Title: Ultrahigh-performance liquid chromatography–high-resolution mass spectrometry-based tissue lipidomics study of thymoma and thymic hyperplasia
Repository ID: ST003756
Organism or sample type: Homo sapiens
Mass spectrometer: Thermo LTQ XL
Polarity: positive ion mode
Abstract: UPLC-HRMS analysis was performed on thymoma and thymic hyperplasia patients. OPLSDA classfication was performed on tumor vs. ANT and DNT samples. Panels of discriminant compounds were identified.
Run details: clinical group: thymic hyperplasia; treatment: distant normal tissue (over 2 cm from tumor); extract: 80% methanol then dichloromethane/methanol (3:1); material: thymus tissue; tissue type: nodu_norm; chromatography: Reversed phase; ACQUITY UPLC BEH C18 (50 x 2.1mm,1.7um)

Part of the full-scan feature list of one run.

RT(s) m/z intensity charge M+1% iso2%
68 399.393 3.3e4 1 13 -
68 354.336 2.4e4 1 19 -
68 628.496 1.7e4 1 32 -
68 689.488 8.2e3 2 72 -
68 711.501 4.3e3 2 120 -
68 284.330 4.1e3 - - -
68 102.129 3.7e3 - - -
68 205.074 3.6e3 - - -
68 294.278 3.4e3 - - -
68 265.195 2.8e3 - - -
68 196.154 2.4e3 - - -
68 116.126 2.2e3 - - -
69 584.471 2.2e4 1 17 -
69 103.122 9.3e3 - - -
69 667.476 8.0e3 2 83 -
69 384.934 5.1e3 - - -
69 544.454 4.6e3 - - -
69 221.059 4.5e3 - - -
69 806.551 3.1e3 - - -
69 877.086 2.9e3 - - -
69 416.371 2.4e3 - - -
70 145.169 6.5e4 - - -
70 270.315 5.0e4 1 9 -
70 250.956 4.2e4 - - -
70 116.143 2.9e4 - - -
70 139.122 2.2e4 - - -
70 100.111 2.1e4 - - -
70 125.107 2.0e4 - - -
70 324.216 1.9e4 1 13 -
70 143.154 1.1e4 - - -
70 623.450 1.1e4 2 54 -
70 184.180 9.9e3 - - -
70 645.463 8.7e3 2 67 -
70 134.986 6.8e3 - - -
70 240.180 5.0e3 - - -
70 259.965 4.9e3 - - -
70 399.367 4.1e3 - - -
70 464.371 3.9e3 - - -
70 385.377 3.5e3 - - -
70 378.999 2.5e3 - - -
70 965.891 2.4e3 - - -
70 470.418 2.3e3 - - -
70 294.981 2.2e3 - - -
71 186.043 4.9e4 - - -
71 540.444 2.0e4 1 26 -
71 374.361 1.4e4 1 19 -
71 267.982 9.6e3 - - -
71 354.310 9.0e3 - - -
71 550.383 3.9e3 - - -
71 372.346 3.2e3 - - -
71 794.582 2.9e3 - - -
71 450.376 2.7e3 - - -
71 273.254 2.2e3 - - -
71 907.257 2.2e3 - - -
72 496.419 2.1e4 1 22 -
72 601.436 9.0e3 2 59 -
72 579.424 7.2e3 2 37 -
72 855.077 3.4e3 - - -
72 198.641 3.2e3 - - -
72 256.227 2.4e3 - - -
73 511.517 1.7e4 1 31 -
73 422.346 1.1e4 1 27 -
73 432.287 5.2e3 - - -
73 276.281 3.9e3 - - -
73 274.269 3.2e3 - - -
73 393.204 3.1e3 - - -
73 274.282 2.5e3 - - -
75 328.320 3.0e4 1 11 -
75 452.393 1.6e4 1 20 -
75 273.290 7.0e3 - - -
75 557.410 5.2e3 - - -
75 227.211 5.0e3 - - -
75 597.512 4.7e3 - - -
75 482.150 4.3e3 - - -
75 447.345 3.7e3 - - -
75 639.558 3.3e3 - - -
75 430.309 2.5e3 - - -
75 339.336 2.2e3 - - -
76 398.434 2.2e4 1 19 -
76 448.183 1.3e4 1 21 -
76 532.225 1.1e4 - - -
76 371.100 1.0e4 - - -
76 472.355 8.5e3 1 28 -
76 196.764 8.4e3 - - -
76 561.533 6.6e3 1 41 -
76 679.516 5.9e3 - - -
76 438.238 5.0e3 - - -
76 398.246 4.6e3 - - -
76 226.180 4.4e3 - - -
76 504.232 3.6e3 - - -
76 452.290 2.2e3 - - -
77 458.304 2.6e4 1 16 -
77 623.527 2.2e4 1 31 -
77 665.575 1.7e4 1 38 -
77 366.230 1.6e4 1 19 -
77 444.361 7.8e3 - - -
77 647.500 7.6e3 - - -
77 813.496 6.1e3 1 59 -
77 785.502 4.8e3 - - -
77 428.408 4.8e3 - - -
77 996.759 4.1e3 - - -
77 619.610 3.6e3 - - -
77 396.455 3.5e3 - - -
77 651.520 3.4e3 - - -
77 535.398 3.3e3 - - -
77 410.244 3.3e3 - - -
77 112.050 2.9e3 - - -
77 554.208 2.9e3 - - -
77 140.889 2.2e3 - - -
78 408.367 1.2e4 1 15 -
78 704.498 6.0e3 - - -
78 272.222 3.6e3 - - -
78 918.740 3.1e3 - - -
79 682.518 4.1e4 1 30 8
79 963.788 8.9e3 1 52 -
79 273.493 6.9e3 - - -
79 198.651 6.5e3 - - -
79 303.308 5.8e3 - - -
79 320.234 5.1e3 - - -
79 798.484 4.7e3 - - -
79 1052.762 4.3e3 - - -
79 236.167 4.0e3 - - -
79 964.709 3.2e3 - - -
79 618.192 3.2e3 - - -
79 965.924 3.1e3 - - -
79 1031.773 2.9e3 - - -
79 189.102 2.8e3 - - -
79 928.770 2.4e3 - - -
80 966.788 3.4e4 1 50 17
80 585.531 2.3e4 1 43 -
80 1198.023 1.5e4 1 87 -
80 696.505 8.8e3 1 54 -
80 770.491 7.4e3 1 35 -
80 488.392 6.9e3 - - -
80 1012.794 6.7e3 1 51 -
80 667.595 6.7e3 1 55 -
80 1036.751 5.5e3 - - -
80 313.273 5.0e3 - - -
80 1082.757 4.5e3 - - -
80 988.768 4.5e3 - - -
80 706.503 4.3e3 - - -
80 209.153 3.7e3 - - -
80 534.434 3.6e3 - - -
80 1008.738 2.7e3 - - -
80 1104.738 2.4e3 - - -
80 413.265 2.4e3 - - -
81 685.518 6.4e4 1 37 6
81 353.265 5.4e4 1 12 -
81 386.325 3.7e4 1 16 -
81 686.571 3.5e4 1 36 -
81 707.500 2.2e4 1 50 13
81 634.536 2.0e4 1 32 -
81 415.235 1.9e4 1 15 -
81 690.530 1.9e4 - - -
81 229.199 1.8e4 - - -
81 105.042 1.6e4 - - -
81 282.272 1.3e4 1 26 -
81 437.191 1.2e4 1 27 -
81 916.750 1.1e4 - - -
81 424.281 9.2e3 - - -
81 196.757 7.8e3 - - -
81 745.510 7.6e3 1 41 -
81 534.353 6.9e3 1 29 -
81 636.510 6.0e3 - - -
81 227.164 5.9e3 - - -
81 769.468 5.7e3 - - -
81 453.166 4.9e3 - - -
81 122.080 4.7e3 - - -
81 564.534 3.8e3 - - -
81 632.029 3.4e3 - - -
81 294.279 3.3e3 - - -
81 198.657 3.2e3 - - -
81 471.324 2.5e3 - - -
81 120.065 2.3e3 - - -
81 116.081 2.2e3 - - -
81 1142.269 2.2e3 - - -
82 401.247 5.2e4 1 10 -
82 348.310 3.8e4 1 11 -
82 340.393 3.3e4 1 13 -
82 461.304 2.6e4 1 17 -
82 282.287 1.0e4 - - -
82 173.132 1.0e4 - - -
82 296.294 8.7e3 - - -
82 364.341 8.2e3 - - -
82 406.327 6.5e3 - - -
82 612.553 5.8e3 1 54 -
82 447.252 5.1e3 - - -
82 198.653 4.6e3 - - -
82 635.479 4.0e3 - - -
82 717.541 3.3e3 - - -
82 163.148 3.1e3 - - -
82 753.505 2.8e3 - - -
82 901.622 2.5e3 2 103 -
83 714.602 2.0e4 1 40 -
83 331.283 9.2e3 - - -
83 713.606 3.3e3 - - -
83 469.233 3.0e3 - - -
83 577.271 2.9e3 - - -
84 535.225 8.3e3 - - -
84 592.416 4.2e3 3 62 -
